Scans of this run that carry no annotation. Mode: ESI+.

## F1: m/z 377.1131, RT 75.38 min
Mass|Intensity
377.113|45
349.082|100
331.071|18
321.050|11

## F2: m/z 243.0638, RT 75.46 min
Mass|Intensity
225.065|100
215.069|10
197.058|81
197.033|39
187.038|85
169.027|52
154.004|4

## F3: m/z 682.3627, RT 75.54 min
Mass|Intensity
664.512|13
663.509|76
637.308|100
581.245|4
437.341|7
436.338|7

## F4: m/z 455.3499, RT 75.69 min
Mass|Intensity
455.349|19
437.339|100
436.336|76
435.333|5
338.234|6
337.232|16
336.228|5
227.195|5
210.168|16
209.165|20

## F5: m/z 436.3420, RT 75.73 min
Mass|Intensity
419.329|48
418.326|27
392.346|87
392.288|27
391.265|27
338.235|95
337.232|100
336.229|20
227.195|60
226.192|37

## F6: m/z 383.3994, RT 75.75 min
Mass|Intensity
365.320|6
356.055|8
351.070|4
338.201|17
337.190|5
243.064|100
242.176|5

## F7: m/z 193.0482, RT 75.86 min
Mass|Intensity
177.044|100
176.045|25
165.033|13
150.067|7
149.038|5
147.023|28
121.007|14
120.052|9
119.049|8
118.991|13

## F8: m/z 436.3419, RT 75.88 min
Mass|Intensity
436.336|7
418.326|25
417.322|28
337.232|56
336.228|100
227.195|15
226.191|50
210.168|7
210.149|19
209.165|21

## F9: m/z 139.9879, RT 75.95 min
Mass|Intensity
130.838|4
126.968|59
124.133|5
119.996|6
116.972|24
116.908|4
98.961|100
96.104|4
65.953|4
61.926|4

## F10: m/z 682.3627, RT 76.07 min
Mass|Intensity
664.513|12
663.510|68
637.309|100
581.246|5
437.342|7
436.339|7

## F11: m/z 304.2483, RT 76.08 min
Mass|Intensity
276.049|34
276.029|89
258.973|65
258.853|53
248.034|36
233.043|18
232.039|100
220.039|56
212.237|22
204.044|48

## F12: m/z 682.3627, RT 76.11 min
Mass|Intensity
665.513|10
664.510|82
662.503|5
638.309|100
637.304|6
582.245|4
438.342|5
437.340|6
436.336|4

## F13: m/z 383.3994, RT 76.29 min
Mass|Intensity
365.320|10
356.213|8
356.056|12
351.070|6
338.201|37
337.191|7
243.064|100
242.175|13
213.055|21
197.060|24

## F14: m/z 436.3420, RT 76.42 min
Mass|Intensity
436.337|14
418.326|21
417.323|32
337.232|44
336.228|100
335.244|6
227.195|14
226.192|49
210.149|18
209.165|22

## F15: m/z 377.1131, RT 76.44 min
Mass|Intensity
377.113|44
349.082|100
331.071|19
321.051|12

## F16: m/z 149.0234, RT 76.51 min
Mass|Intensity
145.007|21
142.991|12
121.028|16
119.995|8
118.991|100
117.983|9
116.976|11
104.998|6
102.983|9
92.976|28

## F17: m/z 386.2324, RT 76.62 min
Mass|Intensity
369.080|8
368.389|24
368.077|100
367.337|8
350.066|14
340.958|7
297.880|10
256.023|5
235.910|12
202.050|6

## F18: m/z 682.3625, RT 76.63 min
Mass|Intensity
665.513|11
664.510|100
662.504|6
638.309|91
637.306|10
438.341|4
437.339|8
436.337|6

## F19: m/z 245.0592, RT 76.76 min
Mass|Intensity
227.060|100
217.064|9
199.054|82
199.029|42
189.033|83
176.962|15
171.023|50

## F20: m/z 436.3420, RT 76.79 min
Mass|Intensity
419.329|23
418.326|41
391.264|26
338.234|44
337.232|100
336.228|35
288.922|64
227.195|45
226.191|34
209.165|17

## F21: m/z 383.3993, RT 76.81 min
Mass|Intensity
365.998|100
365.320|18
365.247|12
356.056|12
338.201|29
315.877|11
315.227|39
243.064|82
238.907|23
235.910|99

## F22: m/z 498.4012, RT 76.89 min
Mass|Intensity
480.118|27
463.216|10
453.072|45
442.222|28
438.432|27
435.348|14
435.313|11
431.171|20
390.060|100
350.894|26

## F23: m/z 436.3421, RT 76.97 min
Mass|Intensity
418.326|25
418.109|5
417.322|30
337.231|61
336.228|100
227.195|18
226.191|50
210.168|6
210.149|17
209.165|20

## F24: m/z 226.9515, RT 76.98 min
Mass|Intensity
209.165|59
158.964|100
100.112|4
90.977|23

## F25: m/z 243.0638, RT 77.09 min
Mass|Intensity
225.065|100
215.069|9
197.058|81
197.033|40
187.038|83
169.027|49

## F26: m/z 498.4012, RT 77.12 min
Mass|Intensity
431.206|11
431.170|18
430.914|100
430.848|7
390.060|6
362.927|85
350.893|6
226.951|22

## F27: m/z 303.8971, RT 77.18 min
Mass|Intensity
275.045|5
259.908|4
235.910|100
90.977|5

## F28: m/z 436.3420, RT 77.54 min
Mass|Intensity
418.326|29
417.322|28
337.231|65
336.228|100
335.244|5
227.195|19
226.191|53
210.168|8
210.149|20
209.165|22

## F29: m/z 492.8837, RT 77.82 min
Mass|Intensity
424.897|100
356.910|18
288.922|11

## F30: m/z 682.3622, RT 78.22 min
Mass|Intensity
663.508|5
638.310|39
637.306|100
581.244|13

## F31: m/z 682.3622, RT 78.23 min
Mass|Intensity
665.514|13
664.510|100
662.504|6
646.499|4
638.309|94
637.305|6
615.056|7
438.342|7
437.340|7
436.335|4

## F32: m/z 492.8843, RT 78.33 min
Mass|Intensity
424.897|100
356.909|19
288.922|13

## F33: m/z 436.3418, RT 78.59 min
Mass|Intensity
436.336|5
418.326|34
417.323|30
337.232|71
336.228|100
227.195|20
226.192|54
210.168|9
210.149|18
209.165|24

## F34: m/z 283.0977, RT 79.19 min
Mass|Intensity
283.098|100
201.020|59
191.024|39
173.012|3

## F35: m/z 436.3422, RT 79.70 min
Mass|Intensity
418.326|46
418.109|15
417.322|28
391.062|10
337.232|100
336.228|95
227.195|28
226.191|53
210.149|21
209.165|26

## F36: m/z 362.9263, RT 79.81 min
Mass|Intensity
316.870|15
294.892|23
226.952|100
158.964|6

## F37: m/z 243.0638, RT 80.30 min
Mass|Intensity
225.977|5
225.065|100
215.069|10
197.058|82
197.033|42
187.038|88
169.027|50

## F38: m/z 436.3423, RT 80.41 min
Mass|Intensity
418.326|44
418.110|13
417.323|23
337.232|100
336.228|90
227.195|26
226.192|51
210.168|10
210.149|17
209.165|23

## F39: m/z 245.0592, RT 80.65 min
Mass|Intensity
227.973|5
227.060|100
217.064|9
199.962|25
199.054|80
199.029|42
189.033|78
171.022|46
147.043|13

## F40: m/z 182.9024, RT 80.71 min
Mass|Intensity
174.112|6
165.932|8
158.202|6
139.890|6
138.972|22
137.964|38
105.034|100
103.956|6
74.056|5
62.076|5

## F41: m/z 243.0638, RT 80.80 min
Mass|Intensity
225.977|9
225.065|100
224.993|5
215.069|10
197.058|87
197.033|42
187.038|87
169.027|53

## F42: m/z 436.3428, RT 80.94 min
Mass|Intensity
418.326|41
391.284|8
337.232|100
336.228|43
227.195|24
226.191|36
211.152|7
210.168|9
210.149|14
209.165|16

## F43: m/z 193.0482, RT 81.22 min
Mass|Intensity
177.044|100
176.046|6
165.033|12
149.038|7
147.023|27
121.007|13
119.995|5
118.991|16
92.976|6

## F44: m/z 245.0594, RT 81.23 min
Mass|Intensity
227.973|18
227.060|100
226.989|11
217.064|10
199.962|92
199.054|84
199.029|41
189.033|82
171.023|50
147.043|49

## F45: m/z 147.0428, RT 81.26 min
Mass|Intensity
143.011|15
142.991|13
140.996|12
119.995|6
119.011|9
118.991|14
116.996|100
115.988|7
114.980|8
90.980|24

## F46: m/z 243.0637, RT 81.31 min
Mass|Intensity
225.977|13
225.065|100
224.993|8
215.069|10
197.058|85
197.033|40
187.038|89
169.027|51

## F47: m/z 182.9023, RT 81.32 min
Mass|Intensity
156.983|6
155.975|12
144.857|6
138.972|34
137.964|49
120.965|7
119.995|14
105.033|100
98.096|6
75.958|6

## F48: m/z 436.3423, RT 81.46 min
Mass|Intensity
418.326|47
417.322|10
391.284|16
337.232|100
336.228|53
227.195|25
226.192|31
210.168|10
210.149|13
209.165|15

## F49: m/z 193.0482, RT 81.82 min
Mass|Intensity
177.044|100
176.046|14
175.919|8
165.033|13
149.038|6
147.023|23
121.007|10
119.995|5
118.991|16
92.976|5

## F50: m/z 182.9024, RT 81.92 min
Mass|Intensity
165.938|7
165.934|6
138.972|28
137.964|49
136.006|6
120.024|13
110.981|6
107.947|6
105.033|100
54.011|6

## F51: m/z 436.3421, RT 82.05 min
Mass|Intensity
418.326|45
391.285|35
337.232|100
336.228|50
227.195|29
226.191|37
211.152|11
210.168|11
210.149|9
209.165|18

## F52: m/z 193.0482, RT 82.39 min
Mass|Intensity
177.044|100
176.046|19
175.919|14
165.033|12
150.066|5
149.038|5
147.023|26
121.007|8
120.024|4
118.991|12

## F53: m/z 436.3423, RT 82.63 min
Mass|Intensity
418.326|43
417.323|15
391.285|95
337.232|100
336.228|58
322.916|11
227.195|22
226.191|36
210.149|15
209.166|11

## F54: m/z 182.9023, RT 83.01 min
Mass|Intensity
165.934|5
165.065|6
151.875|4
138.972|24
137.964|26
136.006|8
120.023|6
105.033|100
101.049|6
87.936|5

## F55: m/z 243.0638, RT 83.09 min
Mass|Intensity
227.935|13
225.977|26
225.064|100
224.993|14
197.058|80
197.033|39
196.954|42
187.038|88
181.930|12
169.027|50

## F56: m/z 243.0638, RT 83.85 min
Mass|Intensity
227.936|19
225.978|31
225.065|100
224.993|19
197.058|73
197.033|33
196.954|74
187.038|76
181.930|17
169.027|46

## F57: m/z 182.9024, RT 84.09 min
Mass|Intensity
181.135|5
156.179|5
156.058|4
138.972|19
137.964|27
136.005|5
113.964|5
105.033|100
100.974|5
76.971|4

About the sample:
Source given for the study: environmental samples
Acquired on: LTQ Orbitrap Velos Pro
Treatment: DBNPA biocide
Time: day 21
Health: hydraulic fracturing impacted
Setting: Alex Branch stream
Material: stream water
Microcosm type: abiotic
Data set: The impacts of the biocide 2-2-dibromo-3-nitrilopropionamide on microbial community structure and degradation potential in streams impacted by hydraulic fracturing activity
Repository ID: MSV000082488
